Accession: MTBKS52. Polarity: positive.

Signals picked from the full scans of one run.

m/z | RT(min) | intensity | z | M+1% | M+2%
572.476 | 16.17 | 2.2e1 | - | - | -
564.504 | 16.18 | 7.0e1 | - | - | -
601.374 | 16.18 | 5.1e1 | - | - | -
674.589 | 16.18 | 3.7e1 | - | - | -
672.586 | 16.18 | 3.4e1 | - | - | -
728.636 | 16.18 | 2.5e1 | - | - | -
494.432 | 16.18 | 2.2e1 | - | - | -
112.088 | 16.18 | 1.5e1 | - | - | -
497.437 | 16.18 | 1.5e1 | - | - | -
586.479 | 16.19 | 3.6e1 | - | - | -
560.462 | 16.19 | 3.3e1 | - | - | -
569.538 | 16.19 | 3.2e1 | - | - | -
758.670 | 16.19 | 1.3e1 | - | - | -
554.521 | 16.19 | 6.8e1 | - | - | -
632.560 | 16.19 | 5.9e1 | 1 | 59 | -
664.610 | 16.19 | 4.8e1 | - | - | -
676.615 | 16.19 | 4.7e1 | - | - | -
709.389 | 16.19 | 4.1e1 | - | - | -
600.494 | 16.19 | 3.6e1 | - | - | -
102.130 | 16.19 | 2.3e1 | - | - | -
383.239 | 16.19 | 2.0e1 | - | - | -
662.385 | 16.19 | 2.0e1 | - | - | -
554.396 | 16.19 | 1.5e1 | - | - | -
573.355 | 16.19 | 1.4e1 | - | - | -
550.494 | 16.20 | 6.4e1 | - | - | -
648.581 | 16.20 | 6.0e1 | - | - | -
536.475 | 16.20 | 4.2e1 | - | - | -
146.983 | 16.20 | 3.6e1 | - | - | -
885.461 | 16.20 | 3.5e1 | - | - | -
215.118 | 16.20 | 3.0e1 | - | - | -
512.482 | 16.20 | 3.0e1 | - | - | -
508.456 | 16.20 | 2.8e1 | - | - | -
575.480 | 16.20 | 2.7e1 | - | - | -
718.666 | 16.20 | 2.5e1 | - | - | -
937.478 | 16.20 | 2.3e1 | - | - | -
675.602 | 16.20 | 2.2e1 | - | - | -
661.364 | 16.20 | 2.0e1 | - | - | -
608.556 | 16.21 | 7.2e1 | - | - | -
704.634 | 16.21 | 3.1e1 | - | - | -
611.577 | 16.21 | 2.9e1 | - | - | -
544.437 | 16.21 | 1.7e1 | - | - | -
436.343 | 16.21 | 1.4e1 | - | - | -
600.361 | 16.22 | 7.1e1 | - | - | -
358.291 | 16.22 | 4.5e1 | - | - | -
607.547 | 16.22 | 4.4e1 | - | - | -
535.457 | 16.22 | 2.7e1 | - | - | -
710.606 | 16.22 | 2.3e1 | - | - | -
730.626 | 16.22 | 2.2e1 | - | - | -
712.622 | 16.22 | 1.8e1 | - | - | -
250.169 | 16.23 | 7.6e1 | - | - | -
576.502 | 16.23 | 6.0e1 | - | - | -
631.542 | 16.23 | 4.1e1 | - | - | -
656.553 | 16.23 | 3.2e1 | - | - | -
507.237 | 16.23 | 2.3e1 | - | - | -
430.880 | 16.23 | 1.8e1 | - | - | -
531.329 | 16.23 | 1.6e1 | - | - | -
602.519 | 16.24 | 5.1e1 | - | - | -
538.484 | 16.24 | 4.9e1 | - | - | -
690.634 | 16.24 | 4.2e1 | - | - | -
574.498 | 16.24 | 3.8e1 | - | - | -
680.631 | 16.24 | 3.4e1 | - | - | -
626.531 | 16.24 | 3.0e1 | - | - | -
694.650 | 16.24 | 2.9e1 | - | - | -
620.562 | 16.24 | 7.6e1 | - | - | -
582.548 | 16.24 | 6.8e1 | - | - | -
568.526 | 16.24 | 5.8e1 | - | - | -
662.602 | 16.24 | 5.7e1 | - | - | -
226.947 | 16.24 | 5.1e1 | - | - | -
526.486 | 16.24 | 4.4e1 | - | - | -
579.519 | 16.24 | 4.1e1 | - | - | -
671.578 | 16.24 | 2.7e1 | - | - | -
532.447 | 16.24 | 2.6e1 | - | - | -
618.550 | 16.25 | 7.9e1 | - | - | -
650.599 | 16.25 | 5.9e1 | - | - | -
658.583 | 16.25 | 3.6e1 | - | - | -
158.966 | 16.25 | 2.8e1 | - | - | -
735.393 | 16.25 | 2.7e1 | - | - | -
496.445 | 16.25 | 2.7e1 | - | - | -
908.463 | 16.25 | 2.3e1 | - | - | -
545.443 | 16.25 | 1.7e1 | - | - | -
497.434 | 16.25 | 1.5e1 | - | - | -
594.547 | 16.26 | 7.8e1 | - | - | -
568.538 | 16.26 | 6.4e1 | - | - | -
562.488 | 16.26 | 5.6e1 | - | - | -
652.604 | 16.26 | 4.7e1 | - | - | -
635.576 | 16.26 | 3.8e1 | - | - | -
562.327 | 16.26 | 3.3e1 | - | - | -
558.453 | 16.26 | 2.1e1 | - | - | -
457.298 | 16.26 | 1.6e1 | - | - | -
136.022 | 16.26 | 1.5e1 | - | - | -
618.382 | 16.26 | 1.3e1 | - | - | -
648.592 | 16.27 | 6.5e1 | - | - | -
636.589 | 16.27 | 6.1e1 | - | - | -
678.622 | 16.27 | 5.0e1 | - | - | -
619.540 | 16.27 | 4.6e1 | - | - | -
548.473 | 16.27 | 4.4e1 | - | - | -
413.252 | 16.27 | 4.2e1 | - | - | -
567.380 | 16.27 | 3.4e1 | - | - | -
111.524 | 16.27 | 2.6e1 | - | - | -
584.551 | 16.27 | 2.5e1 | - | - | -
103.962 | 16.27 | 1.7e1 | - | - | -
646.568 | 16.28 | 5.3e1 | 1 | 63 | -
692.635 | 16.28 | 3.8e1 | - | - | -
540.313 | 16.28 | 3.6e1 | - | - | -
575.485 | 16.28 | 3.3e1 | - | - | -
717.645 | 16.28 | 1.8e1 | - | - | -
711.584 | 16.28 | 1.5e1 | - | - | -
540.507 | 16.29 | 5.1e1 | - | - | -
628.153 | 16.29 | 4.6e1 | - | - | -
591.521 | 16.29 | 4.4e1 | - | - | -
615.516 | 16.29 | 3.0e1 | - | - | -
100.510 | 16.29 | 2.9e1 | - | - | -
129.990 | 16.29 | 2.8e1 | - | - | -
537.852 | 16.29 | 1.8e1 | - | - | -
1057.613 | 16.29 | 1.3e1 | - | - | -
546.457 | 16.30 | 2.9e1 | - | - | -
886.492 | 16.30 | 2.6e1 | - | - | -
673.601 | 16.30 | 2.1e1 | - | - | -
573.470 | 16.30 | 2.0e1 | - | - | -
527.494 | 16.30 | 1.9e1 | - | - | -
592.538 | 16.30 | 7.4e1 | - | - | -
566.521 | 16.30 | 7.1e1 | - | - | -
666.607 | 16.30 | 5.2e1 | - | - | -
607.542 | 16.30 | 4.5e1 | - | - | -
596.569 | 16.30 | 4.3e1 | - | - | -
688.616 | 16.30 | 3.9e1 | - | - | -
547.459 | 16.30 | 1.7e1 | - | - | -
715.629 | 16.30 | 1.5e1 | - | - | -
740.651 | 16.30 | 1.4e1 | - | - | -
610.563 | 16.31 | 5.8e1 | - | - | -
638.599 | 16.31 | 5.3e1 | - | - | -
588.507 | 16.31 | 4.6e1 | - | - | -
226.951 | 16.31 | 4.4e1 | - | - | -
621.553 | 16.31 | 4.0e1 | - | - | -
518.302 | 16.31 | 3.9e1 | 2 | 75 | -
534.465 | 16.31 | 3.3e1 | - | - | -
651.596 | 16.31 | 3.1e1 | - | - | -
685.571 | 16.31 | 1.7e1 | - | - | -
186.146 | 16.31 | 1.7e1 | - | - | -
484.435 | 16.31 | 1.5e1 | - | - | -
582.544 | 16.32 | 6.5e1 | - | - | -
562.500 | 16.32 | 4.8e1 | - | - | -
656.552 | 16.32 | 3.4e1 | - | - | -
629.537 | 16.32 | 2.7e1 | - | - | -
532.439 | 16.32 | 2.4e1 | - | - | -
158.962 | 16.32 | 2.4e1 | - | - | -
557.442 | 16.32 | 1.6e1 | - | - | -
606.542 | 16.33 | 7.4e1 | - | - | -
660.587 | 16.33 | 5.2e1 | - | - | -
676.621 | 16.33 | 4.3e1 | - | - | -
553.508 | 16.33 | 4.0e1 | - | - | -
549.481 | 16.33 | 3.0e1 | - | - | -
229.131 | 16.33 | 2.4e1 | - | - | -
732.660 | 16.33 | 2.2e1 | - | - | -
536.477 | 16.34 | 4.3e1 | - | - | -
184.986 | 16.34 | 3.5e1 | - | - | -
510.470 | 16.34 | 3.5e1 | - | - | -
577.493 | 16.34 | 3.3e1 | - | - | -
413.242 | 16.34 | 3.3e1 | - | - | -
563.487 | 16.34 | 3.2e1 | - | - | -
597.559 | 16.34 | 2.6e1 | - | - | -
698.593 | 16.34 | 2.4e1 | - | - | -
338.322 | 16.34 | 2.4e1 | - | - | -
746.685 | 16.34 | 1.5e1 | - | - | -
578.525 | 16.35 | 7.0e1 | - | - | -
337.316 | 16.35 | 5.6e1 | - | - | -
630.540 | 16.35 | 4.6e1 | - | - | -
319.284 | 16.35 | 4.6e1 | - | - | -
602.515 | 16.35 | 4.3e1 | - | - | -
969.582 | 16.35 | 4.2e1 | - | - | -
546.464 | 16.35 | 3.2e1 | - | - | -
659.551 | 16.35 | 2.7e1 | - | - | -
143.957 | 16.35 | 2.7e1 | - | - | -
691.640 | 16.35 | 2.4e1 | - | - | -
523.451 | 16.35 | 2.0e1 | - | - | -
217.098 | 16.35 | 1.8e1 | - | - | -
644.553 | 16.35 | 4.7e1 | - | - | -
524.479 | 16.35 | 4.2e1 | - | - | -
626.598 | 16.35 | 3.4e1 | - | - | -
631.557 | 16.35 | 2.6e1 | - | - | -
584.440 | 16.35 | 2.1e1 | - | - | -
887.469 | 16.35 | 1.3e1 | - | - | -
182.966 | 16.35 | 1.2e1 | - | - | -
590.512 | 16.36 | 5.7e1 | - | - | -
672.582 | 16.36 | 3.7e1 | - | - | -
907.459 | 16.36 | 3.5e1 | - | - | -
617.529 | 16.36 | 3.2e1 | - | - | -
704.634 | 16.36 | 3.0e1 | - | - | -
145.960 | 16.36 | 1.6e1 | - | - | -
185.111 | 16.36 | 1.6e1 | - | - | -
610.577 | 16.37 | 4.3e1 | - | - | -
658.564 | 16.37 | 4.0e1 | - | - | -
508.441 | 16.37 | 3.0e1 | - | - | -
496.453 | 16.37 | 2.7e1 | - | - | -
700.609 | 16.37 | 2.5e1 | - | - | -
606.548 | 16.38 | 7.8e1 | - | - | -
885.484 | 16.38 | 4.9e1 | - | - | -
688.609 | 16.38 | 4.4e1 | - | - | -
706.653 | 16.38 | 3.8e1 | - | - | -
534.459 | 16.38 | 3.0e1 | - | - | -
